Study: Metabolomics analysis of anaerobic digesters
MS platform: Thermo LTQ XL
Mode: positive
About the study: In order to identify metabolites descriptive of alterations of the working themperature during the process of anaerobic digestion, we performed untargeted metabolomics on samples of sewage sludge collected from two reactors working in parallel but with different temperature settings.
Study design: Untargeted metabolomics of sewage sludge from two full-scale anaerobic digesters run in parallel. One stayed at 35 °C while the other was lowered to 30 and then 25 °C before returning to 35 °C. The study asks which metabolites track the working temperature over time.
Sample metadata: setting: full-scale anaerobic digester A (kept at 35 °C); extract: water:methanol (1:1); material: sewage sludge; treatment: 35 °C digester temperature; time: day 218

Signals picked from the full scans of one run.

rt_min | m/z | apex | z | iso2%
7.24 | 630.441 | 1.3e4 | - | -
7.25 | 60.044 | 3.3e5 | - | -
7.25 | 164.116 | 2.3e4 | - | -
7.27 | 244.263 | 8.7e4 | 1 | -
7.27 | 564.358 | 4.4e4 | 1 | -
7.28 | 218.211 | 6.1e4 | - | -
7.28 | 164.107 | 5.5e4 | - | -
7.28 | 286.106 | 2.0e4 | - | -
7.28 | 359.221 | 1.5e4 | - | -
7.30 | 609.388 | 2.1e4 | - | -
7.30 | 585.287 | 1.7e4 | - | -
7.30 | 572.399 | 1.6e4 | - | -
7.30 | 199.180 | 1.6e4 | - | -
7.30 | 288.117 | 1.3e4 | - | -
7.30 | 260.258 | 1.3e4 | - | -
7.30 | 278.211 | 1.3e4 | - | -
7.31 | 60.063 | 1.5e4 | - | -
7.31 | 158.153 | 9.4e3 | - | -
7.31 | 112.895 | 9.3e3 | - | -
7.33 | 288.253 | 8.8e4 | 1 | -
7.33 | 258.279 | 1.2e4 | - | -
7.33 | 356.352 | 1.0e4 | - | -
7.34 | 316.196 | 1.2e4 | - | -
7.34 | 501.786 | 8.6e3 | - | -
7.36 | 246.206 | 1.7e5 | 1 | -
7.36 | 514.357 | 1.7e4 | - | -
7.36 | 461.270 | 9.8e3 | - | -
7.36 | 519.313 | 8.9e3 | - | -
7.37 | 334.295 | 7.4e4 | 1 | -
7.37 | 562.342 | 1.1e4 | - | -
7.37 | 682.520 | 8.7e3 | - | -
7.38 | 359.240 | 4.4e4 | - | -
7.38 | 286.107 | 2.0e4 | - | -
7.40 | 186.221 | 2.3e4 | - | -
7.40 | 114.091 | 2.2e4 | - | -
7.40 | 337.126 | 1.8e4 | - | -
7.40 | 378.239 | 1.3e4 | - | -
7.40 | 391.284 | 1.2e4 | - | -
7.40 | 150.094 | 8.2e3 | - | -
7.41 | 403.229 | 2.6e4 | - | -
7.41 | 102.074 | 1.6e4 | - | -
7.41 | 164.120 | 1.2e4 | - | -
7.41 | 200.237 | 1.1e4 | - | -
7.41 | 438.378 | 8.2e3 | - | -
7.43 | 192.141 | 3.6e4 | - | -
7.43 | 359.745 | 9.9e3 | - | -
7.43 | 398.274 | 9.5e3 | - | -
7.43 | 685.520 | 9.0e3 | - | -
7.43 | 81.044 | 8.1e3 | - | -
7.44 | 124.094 | 1.2e4 | - | -
7.46 | 165.109 | 1.5e5 | 1 | -
7.46 | 608.384 | 4.1e4 | - | -
7.46 | 359.742 | 1.8e4 | - | -
7.46 | 719.476 | 1.5e4 | - | -
7.46 | 580.352 | 1.5e4 | - | -
7.46 | 407.205 | 9.1e3 | - | -
7.47 | 60.044 | 3.9e5 | - | -
7.47 | 268.097 | 2.6e4 | - | -
7.47 | 326.067 | 1.5e4 | - | -
7.47 | 191.129 | 1.4e4 | - | -
7.47 | 164.099 | 9.5e3 | - | -
7.47 | 358.269 | 9.1e3 | - | -
7.49 | 274.237 | 1.9e4 | - | -
7.49 | 360.229 | 1.3e4 | - | -
7.49 | 197.164 | 1.1e4 | - | -
7.50 | 325.069 | 1.4e4 | - | -
7.50 | 297.126 | 1.3e4 | - | -
7.50 | 266.157 | 1.2e4 | - | -
7.52 | 321.152 | 2.4e4 | - | -
7.52 | 629.313 | 1.8e4 | - | -
7.52 | 289.113 | 1.7e4 | - | -
7.52 | 232.190 | 1.3e4 | - | -
7.53 | 279.170 | 5.6e4 | - | -
7.53 | 319.115 | 5.5e4 | - | -
7.53 | 359.255 | 1.5e4 | - | -
7.53 | 204.141 | 1.3e4 | - | -
7.55 | 164.113 | 4.8e4 | 1 | -
7.55 | 146.980 | 1.0e4 | - | -
7.56 | 345.188 | 4.1e4 | - | -
7.56 | 501.785 | 1.6e4 | 2 | -
7.56 | 329.149 | 1.2e4 | - | -
7.56 | 164.080 | 8.2e3 | - | -
7.59 | 146.093 | 1.7e4 | - | -
7.61 | 359.219 | 2.8e4 | - | -
7.61 | 303.141 | 1.8e4 | - | -
7.61 | 341.263 | 1.5e4 | - | -
7.61 | 414.321 | 1.4e4 | - | -
7.62 | 287.146 | 2.2e4 | - | -
7.62 | 755.431 | 1.8e4 | - | -
7.62 | 624.380 | 1.5e4 | - | -
7.62 | 673.340 | 1.4e4 | - | -
7.64 | 717.467 | 3.0e5 | 1 | 11
7.64 | 738.568 | 4.9e4 | - | -
7.65 | 340.259 | 2.3e5 | 2 | -
7.65 | 359.240 | 6.4e4 | - | -
7.65 | 298.185 | 5.9e4 | 1 | -
7.65 | 361.730 | 3.5e4 | - | -
7.65 | 358.270 | 1.4e4 | - | -
7.67 | 114.091 | 2.1e4 | - | -
7.68 | 737.565 | 1.3e5 | - | -
